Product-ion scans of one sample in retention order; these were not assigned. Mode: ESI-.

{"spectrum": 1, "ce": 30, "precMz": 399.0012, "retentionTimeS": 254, "masses": [59.0131,159.0127,217.0108,272.8983,272.9665,316.9966], "heights": [16,100,61,28,83,59]}

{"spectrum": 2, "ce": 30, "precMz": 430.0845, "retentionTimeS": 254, "masses": [272.1014,288.0851], "heights": [100,77]}

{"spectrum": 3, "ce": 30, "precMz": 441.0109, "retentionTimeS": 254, "masses": [59.0158,201.0276,217.0029,359.0209], "heights": [18,76,100,27]}

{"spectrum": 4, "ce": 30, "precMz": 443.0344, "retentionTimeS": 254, "masses": [130.0878,159.0137,201.0427,203.0213,217.0046,301.0308], "heights": [39,81,19,48,100,59]}

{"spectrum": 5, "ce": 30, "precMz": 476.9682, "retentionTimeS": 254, "masses": [130.0862,300.9809,316.9372,334.9603,416.9431,440.8812], "heights": [9,39,27,69,100,32]}

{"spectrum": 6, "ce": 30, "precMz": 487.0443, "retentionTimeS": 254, "masses": [59.0160], "heights": [100]}

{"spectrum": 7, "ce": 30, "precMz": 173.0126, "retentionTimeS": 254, "masses": [136.9386], "heights": [100]}

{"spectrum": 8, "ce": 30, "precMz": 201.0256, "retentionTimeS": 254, "masses": [59.0144], "heights": [100]}

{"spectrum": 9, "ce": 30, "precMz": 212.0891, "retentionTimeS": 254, "masses": [130.0839], "heights": [100]}

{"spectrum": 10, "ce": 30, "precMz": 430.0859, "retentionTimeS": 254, "masses": [217.0034,272.0984,288.0744], "heights": [33,7,100]}

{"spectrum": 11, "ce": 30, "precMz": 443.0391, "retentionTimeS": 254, "masses": [59.0102,131.0897,159.0067,159.0150,201.0279,216.9965,219.0082,301.0270,356.9685], "heights": [13,20,8,16,64,88,13,100,40]}

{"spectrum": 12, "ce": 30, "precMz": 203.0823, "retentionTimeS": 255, "masses": [59.0150,159.0366], "heights": [100,3]}

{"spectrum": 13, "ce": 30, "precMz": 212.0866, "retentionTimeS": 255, "masses": [130.0870], "heights": [100]}

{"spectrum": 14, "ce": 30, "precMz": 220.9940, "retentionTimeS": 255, "masses": [59.0142,101.9615,177.0012], "heights": [100,4,5]}

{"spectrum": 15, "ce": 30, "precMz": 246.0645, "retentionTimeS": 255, "masses": [98.9798,147.0437], "heights": [100,41]}

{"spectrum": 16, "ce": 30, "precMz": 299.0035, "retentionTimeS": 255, "masses": [59.0149,61.9892,156.9812,172.9519,172.9657,173.0099,173.0213,217.0037,223.0304], "heights": [100,11,82,25,19,51,44,39,14]}

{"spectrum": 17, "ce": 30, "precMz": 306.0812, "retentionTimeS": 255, "masses": [61.9903,72.0121,147.0556,164.0674], "heights": [26,17,32,100]}

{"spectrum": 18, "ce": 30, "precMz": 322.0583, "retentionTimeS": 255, "masses": [59.0156,147.0455,164.0674], "heights": [9,81,100]}

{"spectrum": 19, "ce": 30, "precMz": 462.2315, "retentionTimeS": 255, "masses": [59.0147,130.0814,164.0740,169.0780,169.0893,218.1024,236.1181,319.0061,388.1934,388.2120], "heights": [58,27,20,21,41,100,24,43,47,16]}

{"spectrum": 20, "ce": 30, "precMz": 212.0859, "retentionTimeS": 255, "masses": [130.0889,130.0990], "heights": [100,40]}

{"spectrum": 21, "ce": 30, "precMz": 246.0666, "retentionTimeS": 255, "masses": [59.0156,61.9908,72.0098,130.0886], "heights": [84,35,19,100]}

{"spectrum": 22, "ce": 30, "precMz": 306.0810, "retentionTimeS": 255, "masses": [147.0432,153.9978,164.0705], "heights": [74,7,100]}

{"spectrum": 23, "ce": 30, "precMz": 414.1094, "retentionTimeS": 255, "masses": [59.0134,130.0848,130.0942,201.0248,212.0738,272.0983], "heights": [47,69,26,43,88,100]}

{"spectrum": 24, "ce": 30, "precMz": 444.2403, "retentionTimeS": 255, "masses": [130.0860,302.0385,414.2241,414.2643], "heights": [28,53,100,50]}

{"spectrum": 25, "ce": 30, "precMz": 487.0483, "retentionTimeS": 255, "masses": [59.0159,130.0942,201.0228,202.0229,202.9854,203.0191,266.1415,344.9939], "heights": [27,9,55,22,44,100,25,14]}

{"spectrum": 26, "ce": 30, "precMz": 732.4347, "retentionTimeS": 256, "masses": [130.0830,130.0897,730.1074,732.4404], "heights": [2,1,3,100]}

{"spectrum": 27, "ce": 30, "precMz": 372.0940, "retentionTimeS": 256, "masses": [159.0179,187.0740,212.0853,228.0517], "heights": [65,23,100,39]}

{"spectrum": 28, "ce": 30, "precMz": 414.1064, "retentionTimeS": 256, "masses": [61.9909,96.0085,130.0864,130.0908,201.0221,272.0983], "heights": [14,5,5,16,10,100]}

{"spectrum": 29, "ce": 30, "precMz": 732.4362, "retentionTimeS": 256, "masses": [130.0872,732.4301], "heights": [3,100]}

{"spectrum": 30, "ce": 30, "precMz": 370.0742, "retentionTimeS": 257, "masses": [59.0143,61.9854,130.0863,217.0060,272.0903,272.1019,308.0214], "heights": [12,10,100,27,20,10,32]}

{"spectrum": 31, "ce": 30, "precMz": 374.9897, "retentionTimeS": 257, "masses": [59.0138,156.9783,173.0126,217.0018], "heights": [18,6,17,100]}

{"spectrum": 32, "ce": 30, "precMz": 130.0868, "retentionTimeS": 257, "masses": [44.9982], "heights": [100]}

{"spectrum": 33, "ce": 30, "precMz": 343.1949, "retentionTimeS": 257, "masses": [59.0146,130.0881,157.0341,201.0244,212.0710,283.2570], "heights": [49,6,14,100,2,8]}

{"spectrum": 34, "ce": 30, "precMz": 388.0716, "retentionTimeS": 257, "masses": [164.0760,212.0771,217.0008,242.9695,256.9825,284.9709,284.9860,288.0754,352.0467,352.0612], "heights": [38,59,43,57,71,75,25,100,41,41]}

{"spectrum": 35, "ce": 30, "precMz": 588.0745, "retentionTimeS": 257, "masses": [130.0912,288.0713,373.0989,446.0611], "heights": [32,9,43,100]}

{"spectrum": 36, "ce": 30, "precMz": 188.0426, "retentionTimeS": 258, "masses": [59.0103,99.9251], "heights": [61,100]}

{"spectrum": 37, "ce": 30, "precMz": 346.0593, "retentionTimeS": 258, "masses": [59.0200,61.9903,214.9647], "heights": [26,81,100]}

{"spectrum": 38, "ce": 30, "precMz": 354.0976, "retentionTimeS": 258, "masses": [61.9865,130.0891,272.1007], "heights": [12,100,75]}

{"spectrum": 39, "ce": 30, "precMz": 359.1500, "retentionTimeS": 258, "masses": [59.0145,129.0314,130.0909,156.9806,157.0322,173.0123,201.0240,217.0018,258.9783,269.0964], "heights": [29,2,4,4,9,21,16,100,2,3]}

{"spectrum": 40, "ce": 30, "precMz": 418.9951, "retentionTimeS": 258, "masses": [59.0146,358.9696,358.9876], "heights": [33,24,100]}

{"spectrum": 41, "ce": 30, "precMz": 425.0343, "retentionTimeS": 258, "masses": [201.0257,272.0961,343.0345], "heights": [100,12,41]}

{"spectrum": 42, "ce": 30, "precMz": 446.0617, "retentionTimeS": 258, "masses": [130.0892,216.9993,288.0747,288.0850], "heights": [9,18,100,31]}

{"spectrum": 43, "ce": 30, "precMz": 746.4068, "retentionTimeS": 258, "masses": [746.4111,746.4618], "heights": [100,8]}

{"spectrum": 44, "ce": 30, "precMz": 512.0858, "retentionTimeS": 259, "masses": [130.0856,272.1007,288.0671,430.0923], "heights": [20,22,100,45]}

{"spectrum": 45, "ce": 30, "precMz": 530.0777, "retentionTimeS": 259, "masses": [59.0129,130.0856,354.0823,370.0584,370.0814], "heights": [9,100,66,90,22]}

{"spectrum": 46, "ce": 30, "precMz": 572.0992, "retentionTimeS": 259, "masses": [288.0784,359.0108,430.0868,485.2640], "heights": [98,12,100,71]}

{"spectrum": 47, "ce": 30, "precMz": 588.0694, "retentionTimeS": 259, "masses": [287.1776,288.0725,359.0188,430.0792,446.0615,528.0351,552.1207], "heights": [12,36,20,15,100,24,8]}

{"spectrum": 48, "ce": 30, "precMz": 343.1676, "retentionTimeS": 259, "masses": [59.0142,130.0869,157.0342,201.0233,283.2586], "heights": [36,5,14,100,7]}

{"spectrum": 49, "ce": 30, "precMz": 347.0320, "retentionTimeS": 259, "masses": [59.0155,61.9898,203.0255,212.0730,212.0816,248.9765,257.9349], "heights": [17,21,100,20,7,96,15]}

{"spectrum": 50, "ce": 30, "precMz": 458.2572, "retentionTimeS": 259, "masses": [198.1199,214.1513,371.2174,396.2650,414.2347,428.2027,428.2427,428.2602,440.2450,458.2600], "heights": [14,14,15,59,42,12,100,45,12,97]}

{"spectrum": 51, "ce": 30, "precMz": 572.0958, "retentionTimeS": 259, "masses": [430.0742,436.8969,485.2574], "heights": [100,26,51]}

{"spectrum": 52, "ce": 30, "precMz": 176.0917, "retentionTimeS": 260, "masses": [59.0151], "heights": [100]}

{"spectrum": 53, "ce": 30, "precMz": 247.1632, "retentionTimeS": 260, "masses": [130.0875], "heights": [100]}

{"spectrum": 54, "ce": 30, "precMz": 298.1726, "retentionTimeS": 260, "masses": [130.0864,183.1515], "heights": [28,100]}

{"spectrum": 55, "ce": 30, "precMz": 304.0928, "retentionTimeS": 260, "masses": [42.0009,70.0267,99.0601,141.0618,160.0237,189.0735], "heights": [38,12,29,69,55,100]}

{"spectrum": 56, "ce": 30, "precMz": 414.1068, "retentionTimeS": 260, "masses": [130.0896,201.0192,272.1010], "heights": [29,14,100]}

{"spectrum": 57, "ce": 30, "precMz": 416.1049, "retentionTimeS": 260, "masses": [164.0715,201.0185,217.0071,238.9962,257.9428,272.0904,274.1003,361.9149], "heights": [47,77,36,19,19,100,30,23]}

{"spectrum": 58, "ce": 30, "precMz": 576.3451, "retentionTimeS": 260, "masses": [136.0496,250.1316,414.9608,414.9937,576.3501], "heights": [1,3,1,2,100]}

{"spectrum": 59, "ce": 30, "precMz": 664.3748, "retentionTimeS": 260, "masses": [288.0797,664.3704], "heights": [4,100]}

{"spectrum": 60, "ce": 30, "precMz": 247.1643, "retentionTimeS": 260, "masses": [130.0873], "heights": [100]}

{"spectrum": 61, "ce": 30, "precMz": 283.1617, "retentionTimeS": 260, "masses": [59.0140,130.0876,141.0109,147.0431,157.0354,201.0192], "heights": [40,100,6,6,16,9]}

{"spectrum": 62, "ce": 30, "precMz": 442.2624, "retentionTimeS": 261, "masses": [88.0437,126.0190,144.0769,158.0902,187.1080,217.0040,398.2680,442.2624], "heights": [4,11,7,26,4,3,8,100]}

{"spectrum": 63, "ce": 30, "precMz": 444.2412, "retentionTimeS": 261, "masses": [130.0856,172.1049,186.1185,329.2235,380.1701,397.1835,397.2099,400.2205,414.2289,444.2470], "heights": [8,17,12,18,8,9,25,32,86,100]}

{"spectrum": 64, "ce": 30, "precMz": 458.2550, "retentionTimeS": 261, "masses": [396.2673,414.2322,428.2405,458.2493], "heights": [41,31,100,87]}

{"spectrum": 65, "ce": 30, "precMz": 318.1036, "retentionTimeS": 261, "masses": [59.0142,157.0377,201.0241], "heights": [100,18,66]}

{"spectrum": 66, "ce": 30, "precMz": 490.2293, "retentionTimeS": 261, "masses": [127.0514,148.0423,223.1021,446.2026,490.2266], "heights": [4,3,12,66,100]}

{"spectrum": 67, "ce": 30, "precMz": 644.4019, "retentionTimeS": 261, "masses": [59.0147,176.0924,600.2917], "heights": [10,100,5]}

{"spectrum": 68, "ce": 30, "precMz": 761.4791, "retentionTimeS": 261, "masses": [59.0144,176.0917,293.1677], "heights": [4,100,12]}

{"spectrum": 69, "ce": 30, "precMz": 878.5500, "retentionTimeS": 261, "masses": [176.0922,293.1686,410.2439,527.3333], "heights": [100,43,6,4]}

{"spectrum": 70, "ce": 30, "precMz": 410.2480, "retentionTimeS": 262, "masses": [59.0147,176.0916], "heights": [100,13]}

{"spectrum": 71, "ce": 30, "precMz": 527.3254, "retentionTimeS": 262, "masses": [59.0148,176.0927], "heights": [54,100]}

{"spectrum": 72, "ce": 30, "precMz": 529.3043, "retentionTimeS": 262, "masses": [59.0121,60.9939,116.0708,134.0812,176.0939,177.0931,178.0707,178.1001,485.3091,529.3038], "heights": [11,27,15,2,28,8,69,11,19,100]}

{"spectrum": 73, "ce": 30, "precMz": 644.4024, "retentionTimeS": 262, "masses": [59.0142,176.0918,600.3369], "heights": [17,100,7]}

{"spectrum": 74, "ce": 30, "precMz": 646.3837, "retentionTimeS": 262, "masses": [176.0892,176.0988,177.0944,178.0637,178.0743], "heights": [27,4,11,18,100]}

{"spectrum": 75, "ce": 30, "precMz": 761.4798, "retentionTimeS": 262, "masses": [59.0139,176.0913,293.1701], "heights": [3,100,10]}

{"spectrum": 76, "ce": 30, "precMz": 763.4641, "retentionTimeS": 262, "masses": [60.9970,176.0915,177.0971,178.0712,295.1562,295.1653], "heights": [3,10,7,100,3,2]}

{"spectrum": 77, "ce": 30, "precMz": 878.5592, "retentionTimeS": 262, "masses": [59.0149,176.0922,293.1705,410.2472,527.3265], "heights": [2,100,51,5,10]}

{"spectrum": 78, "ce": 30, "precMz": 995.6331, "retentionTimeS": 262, "masses": [176.0918,293.1714,410.2464,527.3256,527.3628,527.3777,644.4130,761.4840], "heights": [98,100,20,89,3,3,22,3]}

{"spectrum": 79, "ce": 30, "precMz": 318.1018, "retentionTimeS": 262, "masses": [59.0145,130.0855,157.0343,201.0259], "heights": [100,2,20,72]}

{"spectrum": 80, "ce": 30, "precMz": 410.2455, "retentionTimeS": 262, "masses": [59.0137,176.0914], "heights": [100,11]}

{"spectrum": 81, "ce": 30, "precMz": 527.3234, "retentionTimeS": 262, "masses": [59.0148,176.0917], "heights": [32,100]}

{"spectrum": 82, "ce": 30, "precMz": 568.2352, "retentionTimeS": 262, "masses": [217.0023,217.0245,437.2385], "heights": [100,2,13]}

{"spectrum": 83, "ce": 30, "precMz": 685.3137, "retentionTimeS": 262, "masses": [216.3232,217.0002], "heights": [7,100]}

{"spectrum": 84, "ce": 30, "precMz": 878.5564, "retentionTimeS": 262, "masses": [176.0908,293.1690,410.2500,527.3256], "heights": [100,60,5,5]}

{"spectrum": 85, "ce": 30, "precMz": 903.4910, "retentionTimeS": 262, "masses": [201.0236,318.1000,435.1746], "heights": [51,100,7]}

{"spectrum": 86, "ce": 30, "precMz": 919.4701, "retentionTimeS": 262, "masses": [217.0036,334.0800], "heights": [100,72]}

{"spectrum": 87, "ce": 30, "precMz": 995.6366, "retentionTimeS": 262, "masses": [176.0919,293.1714,410.2461,527.3231,644.3993,761.4914], "heights": [55,74,16,100,20,7]}

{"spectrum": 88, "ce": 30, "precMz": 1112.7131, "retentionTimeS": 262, "masses": [176.0904,293.1711,410.2496,527.3207,644.4085,644.4593,761.4888,878.5770], "heights": [18,40,9,80,100,6,81,7]}

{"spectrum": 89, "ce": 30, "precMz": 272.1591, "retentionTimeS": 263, "masses": [59.0152,126.9921,130.0880], "heights": [54,14,100]}

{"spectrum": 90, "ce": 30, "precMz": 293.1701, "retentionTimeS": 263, "masses": [59.0142], "heights": [100]}

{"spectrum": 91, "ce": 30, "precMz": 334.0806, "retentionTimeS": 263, "masses": [59.0137,156.9817,173.0129,217.0028], "heights": [100,32,73,89]}

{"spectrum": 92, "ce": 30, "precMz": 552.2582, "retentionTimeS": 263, "masses": [201.0233], "heights": [100]}

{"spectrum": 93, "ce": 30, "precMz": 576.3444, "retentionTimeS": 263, "masses": [250.1281,576.3371], "heights": [19,100]}

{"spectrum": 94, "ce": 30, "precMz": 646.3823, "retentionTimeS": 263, "masses": [59.0139,60.9931,116.0738,176.0918,177.0985,178.0714,576.3574], "heights": [2,9,4,19,3,100,3]}

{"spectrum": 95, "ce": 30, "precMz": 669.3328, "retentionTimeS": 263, "masses": [201.0237], "heights": [100]}

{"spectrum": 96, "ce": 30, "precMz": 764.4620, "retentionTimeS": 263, "masses": [60.9933,176.0896,177.0980,178.0718,179.0657,179.0788,295.1655,295.1740], "heights": [22,4,13,100,13,34,27,16]}

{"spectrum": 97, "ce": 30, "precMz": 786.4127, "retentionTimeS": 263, "masses": [201.0241,318.0925,318.1087], "heights": [100,17,11]}

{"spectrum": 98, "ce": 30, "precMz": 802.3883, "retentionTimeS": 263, "masses": [217.0027,334.0791], "heights": [100,15]}

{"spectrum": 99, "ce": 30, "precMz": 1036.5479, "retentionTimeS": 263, "masses": [217.0030,334.0816,451.1572,568.2260,568.2482], "heights": [28,100,54,29,32]}

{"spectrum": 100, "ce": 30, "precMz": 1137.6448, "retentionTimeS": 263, "masses": [318.0894,435.1873,552.2615,669.3200,669.3442,786.4147], "heights": [22,100,52,50,57,31]}

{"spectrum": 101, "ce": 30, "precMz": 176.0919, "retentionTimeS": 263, "masses": [59.0147], "heights": [100]}

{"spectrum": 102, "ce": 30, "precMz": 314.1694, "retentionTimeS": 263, "masses": [183.1419,227.1434], "heights": [30,100]}

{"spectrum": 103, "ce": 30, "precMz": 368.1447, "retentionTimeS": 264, "masses": [171.1011], "heights": [100]}

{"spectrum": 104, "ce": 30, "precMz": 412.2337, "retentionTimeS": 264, "masses": [60.9945], "heights": [100]}

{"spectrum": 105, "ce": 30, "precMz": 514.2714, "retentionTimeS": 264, "masses": [257.1578,258.1467,470.2140,470.2269,470.2653], "heights": [18,19,56,100,100]}

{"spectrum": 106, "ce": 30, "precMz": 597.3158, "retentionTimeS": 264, "masses": [258.1320,482.2668,597.3237], "heights": [10,4,100]}

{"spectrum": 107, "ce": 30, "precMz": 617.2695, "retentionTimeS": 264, "masses": [617.2681], "heights": [100]}

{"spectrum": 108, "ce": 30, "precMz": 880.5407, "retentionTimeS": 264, "masses": [60.9928,176.0943,178.0696,293.1907,295.1510,412.2121,412.2314,529.2947], "heights": [5,12,100,5,50,12,6,28]}

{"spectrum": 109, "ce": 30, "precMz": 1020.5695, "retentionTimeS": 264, "masses": [201.0191,201.0350,318.0978,435.1854,552.2375,552.2570], "heights": [11,11,100,84,38,38]}

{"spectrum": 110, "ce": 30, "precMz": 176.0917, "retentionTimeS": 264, "masses": [59.0154], "heights": [100]}

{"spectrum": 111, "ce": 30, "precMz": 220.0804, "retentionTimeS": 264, "masses": [59.0134], "heights": [100]}

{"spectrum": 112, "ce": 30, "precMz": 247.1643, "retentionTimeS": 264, "masses": [130.0875], "heights": [100]}

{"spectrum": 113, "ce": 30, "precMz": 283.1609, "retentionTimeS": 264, "masses": [59.0148,74.0116,130.0861,148.0421,157.0333,165.0723,201.0111,201.0250], "heights": [45,5,100,5,24,4,8,30]}

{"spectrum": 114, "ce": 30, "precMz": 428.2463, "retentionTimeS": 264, "masses": [116.0702,144.0709,169.1019,186.1227,187.1017,214.1569,257.1668,313.2062,384.2645,428.2477], "heights": [11,3,5,13,2,14,6,2,4,100]}

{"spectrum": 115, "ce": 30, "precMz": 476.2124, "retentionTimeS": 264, "masses": [96.0076,154.0049,171.0426,186.1279,217.0017,260.1371,329.1660,415.1578,432.1870], "heights": [52,21,13,23,5,96,30,20,100]}

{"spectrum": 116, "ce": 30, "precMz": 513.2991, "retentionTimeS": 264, "masses": [162.0725,239.1511,257.1608,513.3014], "heights": [1,1,8,100]}

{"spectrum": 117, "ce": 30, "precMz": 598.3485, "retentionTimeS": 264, "masses": [130.0860,513.2936,596.4465,598.3555], "heights": [3,4,2,100]}

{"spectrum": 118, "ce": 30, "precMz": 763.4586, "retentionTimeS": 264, "masses": [60.9938,134.0827,176.0886,178.0694,295.1535], "heights": [13,5,19,100,11]}

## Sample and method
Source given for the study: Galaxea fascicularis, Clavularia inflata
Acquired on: ABI Sciex 6600 TripleTOF
Preparation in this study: Frozen holobiont ground, extracted with methanol/acetonitrile/water (2:2:1), dried, reconstituted in acetonitrile/water; HILIC (BEH Amide) LC-MS/MS on TripleTOF 6600, IDA, positive and negative modes.
Study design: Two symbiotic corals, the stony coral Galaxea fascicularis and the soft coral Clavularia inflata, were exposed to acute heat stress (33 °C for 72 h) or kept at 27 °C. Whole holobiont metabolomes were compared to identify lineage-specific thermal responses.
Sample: treatment: heat stress (33 °C); material: whole coral holobiont; method: HILIC, negative mode; time: 72 h
Dataset: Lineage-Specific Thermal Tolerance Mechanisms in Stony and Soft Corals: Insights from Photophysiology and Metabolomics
